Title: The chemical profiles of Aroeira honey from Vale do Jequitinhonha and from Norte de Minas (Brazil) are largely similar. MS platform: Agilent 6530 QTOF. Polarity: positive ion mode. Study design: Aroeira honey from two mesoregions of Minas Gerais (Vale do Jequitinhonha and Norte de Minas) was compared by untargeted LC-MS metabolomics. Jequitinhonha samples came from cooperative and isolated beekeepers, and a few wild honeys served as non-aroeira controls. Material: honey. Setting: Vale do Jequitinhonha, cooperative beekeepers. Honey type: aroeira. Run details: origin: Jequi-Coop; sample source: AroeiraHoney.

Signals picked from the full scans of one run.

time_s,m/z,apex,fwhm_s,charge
565,371.228,2.4e3,5,-
565,139.075,1.8e3,12,-
565,179.071,1.4e3,18,-
565,109.078,1.3e3,9,-
565,450.234,1.0e3,4,-
565,201.125,9.4e2,5,-
565,304.191,9.3e2,5,-
565,158.155,1.2e3,7,-
566,463.172,1.9e3,9,-
566,245.134,1.1e3,6,-
566,124.037,1.0e3,11,-
566,289.127,1.1e3,5,-
566,317.112,9.6e2,8,-
567,141.960,1.4e3,4,-
567,243.942,9.3e2,13,-
567,391.285,1.4e3,22,-
567,165.053,9.8e2,5,-
567,183.094,9.7e2,5,-
568,261.129,1.5e3,27,-
568,244.942,2.0e3,50,-
568,148.040,1.6e3,9,-
568,167.034,1.1e3,6,-
568,331.129,1.1e3,10,-
568,311.170,1.0e3,4,-
568,223.102,9.9e2,5,-
569,269.128,1.9e3,5,-
569,176.070,1.0e3,3,-
569,363.112,1.0e3,16,-
569,289.160,9.9e2,9,-
569,175.918,9.4e2,16,-
569,407.188,3.4e3,4,1
569,279.158,1.3e3,23,-
569,257.135,1.1e3,6,-
569,116.930,1.0e3,8,-
570,185.108,2.8e3,6,-
570,158.060,1.7e3,5,-
570,166.088,1.3e3,3,-
570,265.022,1.2e3,6,-
570,349.180,1.1e3,24,-
570,425.163,1.0e3,4,-
570,285.121,1.0e3,10,-
570,335.101,1.0e3,5,-
571,303.139,2.3e3,10,-
571,347.122,2.0e3,5,-
571,223.063,9.6e2,5,-
571,242.154,2.4e3,6,-
571,201.122,1.2e3,3,-
571,331.134,1.1e3,3,-
571,446.798,1.1e3,34,-
571,365.107,9.8e2,9,-
572,188.071,3.1e3,5,-
572,476.183,1.8e3,4,1
572,158.154,1.3e3,14,-
572,150.111,9.4e2,3,-
572,307.082,9.4e2,6,-
572,241.944,2.7e3,138,-
572,473.192,2.5e3,7,-
572,274.120,2.0e3,5,-
572,128.071,1.4e3,6,-
572,133.100,1.0e3,6,-
573,347.126,2.5e3,8,1
573,337.089,2.5e3,5,1
573,170.996,1.1e3,27,-
573,127.038,1.0e3,11,-
573,363.116,1.0e3,7,-
573,120.043,1.4e3,4,-
573,124.039,1.0e3,13,-
573,388.132,9.3e2,14,-
573,233.135,9.3e2,15,-
574,152.071,3.4e3,4,-
574,109.066,3.0e3,5,-
574,200.164,1.5e3,3,-
574,194.116,9.6e2,7,-
574,120.046,1.4e3,5,-
574,136.075,1.2e3,12,-
574,105.034,1.1e3,18,-
574,240.136,1.1e3,5,-
574,259.114,1.0e3,12,-
574,265.137,9.7e2,4,-
574,255.269,9.6e2,23,-
575,389.176,1.6e3,15,-
575,421.168,1.6e3,3,-
575,116.050,1.5e3,7,-
575,172.040,1.2e3,4,-
575,279.119,1.0e3,4,-
575,313.123,9.5e2,5,-
575,303.139,2.4e3,23,-
575,321.096,2.1e3,9,-
575,261.126,1.4e3,6,-
575,389.180,1.3e3,7,-
575,382.148,1.1e3,17,-
576,394.140,1.9e3,4,-
576,309.123,1.8e3,6,-
576,217.105,1.4e3,19,-
576,195.089,1.3e3,6,-
576,261.045,1.2e3,31,-
576,265.022,1.0e3,3,-
576,132.080,9.3e2,10,-
577,159.092,2.9e3,5,-
577,173.108,2.4e3,4,-
577,360.132,1.6e3,4,-
577,200.107,1.6e3,4,-
577,257.095,1.1e3,4,-
577,143.074,1.2e3,5,-
578,319.174,2.8e3,4,-
578,123.081,2.3e3,10,-
578,315.157,2.0e3,10,-
578,158.097,1.8e3,8,-
578,335.106,1.3e3,9,-
578,118.065,1.3e3,10,-
578,117.055,9.6e2,7,-
578,167.033,9.3e2,7,-
578,260.095,1.9e3,5,-
578,409.182,1.6e3,4,-
578,230.012,1.5e3,4,-
578,128.049,1.2e3,7,-
578,361.125,1.1e3,5,-
578,142.948,9.6e2,9,-
579,199.123,2.1e3,6,-
579,285.123,1.2e3,5,-
579,276.182,1.3e3,4,-
579,305.157,1.2e3,7,-
579,216.982,9.6e2,8,-
580,334.222,2.8e3,5,-
580,120.081,2.2e3,7,-
580,186.150,1.2e3,16,-
580,134.893,1.1e3,20,-
580,293.100,9.4e2,3,-
580,104.107,9.3e2,21,-
580,267.115,2.1e3,4,-
580,166.087,1.2e3,5,-
581,137.096,2.4e3,6,-
581,297.240,1.9e3,37,-
581,315.152,1.9e3,11,-
581,245.130,1.3e3,7,-
581,152.901,1.2e3,8,-
581,195.065,2.7e3,4,-
581,207.035,1.0e3,8,-
581,111.085,1.0e3,6,-
581,353.307,9.3e2,6,-
582,317.157,2.6e3,4,-
582,155.106,1.5e3,4,-
582,167.067,1.4e3,6,-
582,287.109,1.1e3,3,-
582,149.057,1.9e3,5,-
582,367.129,1.5e3,9,-
582,263.123,9.3e2,3,-
583,145.178,3.0e3,11,-
583,120.954,1.4e3,6,-
583,142.065,9.5e2,4,-
583,115.055,1.8e3,4,-
583,365.112,9.7e2,5,-
583,340.258,9.7e2,5,-
584,209.115,2.1e3,10,-
584,150.113,1.0e3,15,-
584,111.010,9.7e2,24,-
584,271.087,1.5e3,5,-
584,399.128,1.2e3,9,-
584,135.082,1.2e3,13,-
584,207.032,1.1e3,11,-
584,310.130,1.1e3,7,-
584,211.133,1.1e3,7,-
584,279.160,1.1e3,15,-
584,245.076,1.0e3,4,-
585,126.948,9.4e2,18,-
585,341.267,9.4e2,5,-
585,216.977,9.3e2,5,-
585,513.158,3.2e3,5,1
585,181.082,1.3e3,3,-
585,123.081,1.2e3,3,-
585,149.097,9.5e2,4,-
586,109.073,1.4e3,9,-
586,331.129,1.9e3,7,-
586,533.219,1.2e3,3,-
586,477.822,1.1e3,19,-
586,313.177,1.0e3,18,-
587,261.128,1.8e3,17,-
587,407.182,1.1e3,5,-
587,943.991,9.8e2,30,-
587,415.253,2.2e3,5,1
587,253.105,1.6e3,7,-
588,367.076,3.7e3,7,1
588,311.114,3.5e3,6,-
588,432.281,2.0e3,6,-
588,293.100,1.2e3,4,-
588,247.027,1.2e3,3,-
588,167.070,1.1e3,6,-
588,367.080,3.6e3,5,1
588,333.147,1.8e3,5,-
588,225.103,1.6e3,6,-
589,195.091,2.3e3,6,-
589,309.160,2.2e3,3,-
589,213.102,2.1e3,4,-
589,357.146,9.9e2,5,-
589,229.097,3.3e3,4,1
589,161.061,1.6e3,10,-
589,127.040,1.5e3,5,-
589,305.155,1.3e3,5,-
589,382.144,1.3e3,12,-
589,111.090,1.0e3,31,-
589,312.117,9.4e2,3,-
590,284.112,2.7e3,36,-
590,324.133,2.3e3,4,-
590,136.112,1.6e3,27,-
590,109.028,1.1e3,9,-
590,353.306,9.7e2,5,-
590,261.040,9.6e2,6,-
590,152.981,1.2e3,19,-
590,179.070,1.1e3,16,-
590,128.107,1.1e3,10,-
591,128.070,1.9e3,4,-
591,357.151,1.4e3,6,-
592,273.124,3.6e3,4,-
592,227.119,2.3e3,6,-
592,297.243,1.9e3,4,-
592,336.106,1.3e3,4,-
592,265.026,1.2e3,13,-
592,109.064,1.2e3,5,-
592,365.108,9.8e2,6,-
592,451.216,2.2e3,6,-
592,129.102,1.5e3,18,-
592,132.043,1.0e3,4,-
592,167.070,9.9e2,5,-
593,333.154,1.9e3,5,-
593,329.174,1.8e3,5,-
593,128.072,1.4e3,6,-
593,285.159,1.2e3,4,-
593,312.121,9.3e2,4,-
593,234.148,1.1e3,41,-
594,289.127,1.2e3,9,-
594,349.182,1.1e3,6,-
594,237.107,9.9e2,6,-
594,372.225,9.3e2,5,-
594,149.060,1.8e3,11,-
594,244.941,1.5e3,9,-
594,121.100,1.5e3,19,-
594,279.158,1.1e3,6,-
594,107.048,9.5e2,7,-
595,378.181,3.1e3,4,1
595,307.114,2.6e3,5,-
595,191.107,1.6e3,5,-
595,245.080,1.2e3,16,-
595,135.079,1.2e3,7,-
595,216.979,1.1e3,24,-
596,131.086,3.0e3,5,-
596,149.097,3.0e3,7,-
596,172.039,1.6e3,6,-
596,210.116,1.2e3,3,-
596,549.214,1.0e3,13,-
596,145.102,9.9e2,5,-
596,247.064,9.3e2,5,-
596,125.096,1.5e3,8,-
596,308.116,1.4e3,3,-
596,153.056,1.3e3,4,-
596,297.098,1.3e3,3,-
596,145.099,1.2e3,6,-
596,146.062,1.1e3,4,-
596,109.028,1.1e3,6,-
596,251.092,1.0e3,4,-
596,207.033,9.4e2,6,-
597,304.176,3.3e3,4,-
597,375.120,1.8e3,7,-
597,137.060,1.5e3,5,-
597,350.112,1.2e3,2,-
597,251.088,1.0e3,8,-
597,122.055,1.0e3,5,-
597,142.123,2.2e3,7,-
597,105.070,1.7e3,8,-
597,183.100,1.4e3,5,-
597,382.147,1.2e3,9,-
597,153.137,1.0e3,45,-
597,116.070,9.9e2,9,-
598,360.107,3.0e3,4,1
598,315.152,1.8e3,11,-
598,267.114,1.1e3,10,-
599,308.148,1.9e3,2,-
599,109.072,1.6e3,3,-
599,154.977,9.4e2,4,-
599,391.157,1.4e3,5,-
599,109.076,1.4e3,16,-
599,186.147,1.4e3,11,-
599,279.163,1.1e3,15,-
599,350.104,1.1e3,2,-
600,159.068,3.7e3,5,-
600,309.127,1.4e3,10,-
600,131.068,1.2e3,8,-
600,151.028,1.1e3,4,-
600,107.050,1.0e3,4,-
600,109.101,3.8e3,6,-
600,194.118,1.5e3,8,-
600,215.083,1.2e3,4,-
600,124.040,1.1e3,4,-
601,384.156,1.6e3,4,-
601,226.141,1.4e3,4,-
601,399.156,9.2e2,6,-
601,330.131,1.6e3,5,-
601,414.271,1.4e3,10,-
601,289.158,1.1e3,6,-
601,220.134,1.1e3,6,-
602,169.078,1.6e3,14,-
602,391.287,1.3e3,10,-
602,346.155,1.1e3,3,-
602,186.150,1.5e3,20,-
602,289.163,1.4e3,5,-
602,230.079,1.3e3,13,-
602,549.217,1.2e3,4,-
602,393.105,1.1e3,4,-
602,441.806,1.0e3,7,-
602,353.150,1.0e3,6,-
602,165.127,9.3e2,7,-
603,146.060,1.9e3,9,-
603,373.038,1.4e3,4,-
603,150.122,1.0e3,5,-
603,120.907,9.7e2,33,-
603,329.171,2.1e3,33,-
603,100.933,1.8e3,26,-
603,161.060,1.5e3,20,-
603,201.123,1.5e3,13,-
603,215.125,1.3e3,12,-
604,347.084,3.0e3,33,-
604,211.092,1.5e3,4,-
604,309.122,1.0e3,3,-
604,197.073,9.6e2,6,-
604,179.071,3.4e3,4,-
604,363.199,2.4e3,4,-
604,132.044,2.4e3,12,-
604,155.034,2.2e3,4,-
604,297.241,2.1e3,24,1
604,259.151,1.6e3,14,-
604,127.074,1.5e3,5,-
604,116.932,1.3e3,30,-
604,151.074,1.3e3,4,-
604,147.045,1.1e3,4,-
604,207.034,9.4e2,6,-
604,352.172,9.3e2,6,-
605,255.111,2.5e3,5,-
605,111.091,1.1e3,12,-
605,198.052,1.1e3,9,-
605,209.114,2.6e3,6,-
605,315.157,1.4e3,3,-
605,151.111,1.4e3,7,-
605,273.124,1.4e3,9,-
605,119.048,1.2e3,4,-
605,363.114,1.1e3,11,-
606,367.075,3.4e3,9,1
606,367.129,2.4e3,6,1
606,127.039,2.1e3,7,-
606,423.087,1.6e3,5,-
606,533.221,1.4e3,4,-
606,131.070,1.1e3,3,-
606,162.112,9.6e2,20,-
606,150.092,2.0e3,5,-
606,136.076,1.5e3,7,-
606,160.076,1.3e3,3,-
606,231.078,1.2e3,5,-
606,176.071,1.2e3,5,-
606,123.081,1.1e3,3,-
607,194.081,3.7e3,4,-
607,206.082,1.8e3,5,-
607,133.065,1.6e3,5,-
607,162.092,1.5e3,4,-
607,360.162,1.1e3,6,-
607,357.150,1.1e3,10,-
607,273.182,1.0e3,17,-
607,300.123,2.8e3,4,-
607,148.075,2.0e3,5,-
608,314.130,2.2e3,4,-
608,254.117,1.8e3,5,-
608,391.282,1.2e3,8,-
608,476.307,2.3e3,5,-
608,459.280,1.5e3,4,-
608,312.117,1.5e3,8,-
608,105.071,1.3e3,3,-
608,265.024,1.2e3,11,-
608,549.214,9.4e2,10,-
609,333.185,2.1e3,12,-
609,547.202,1.6e3,6,-
609,441.802,1.4e3,34,-
609,197.071,1.4e3,2,-
609,103.054,1.1e3,12,-
609,346.088,1.0e3,7,-
610,149.057,1.9e3,4,-
610,343.134,1.5e3,6,-
610,144.080,1.2e3,6,-
610,167.063,1.2e3,7,-
610,171.093,1.8e3,6,-
610,317.156,1.2e3,4,-
611,455.182,3.7e3,4,1
611,923.013,3.0e3,170,-
611,211.029,1.3e3,4,-
611,186.147,1.1e3,5,-
611,309.160,3.4e3,5,-
611,227.110,2.7e3,10,-
611,211.124,1.9e3,4,-
611,109.072,1.4e3,8,-
612,306.207,1.6e3,4,-
612,126.967,1.5e3,58,-
612,134.060,1.4e3,6,-
612,211.089,1.3e3,14,-
612,279.156,1.1e3,3,-
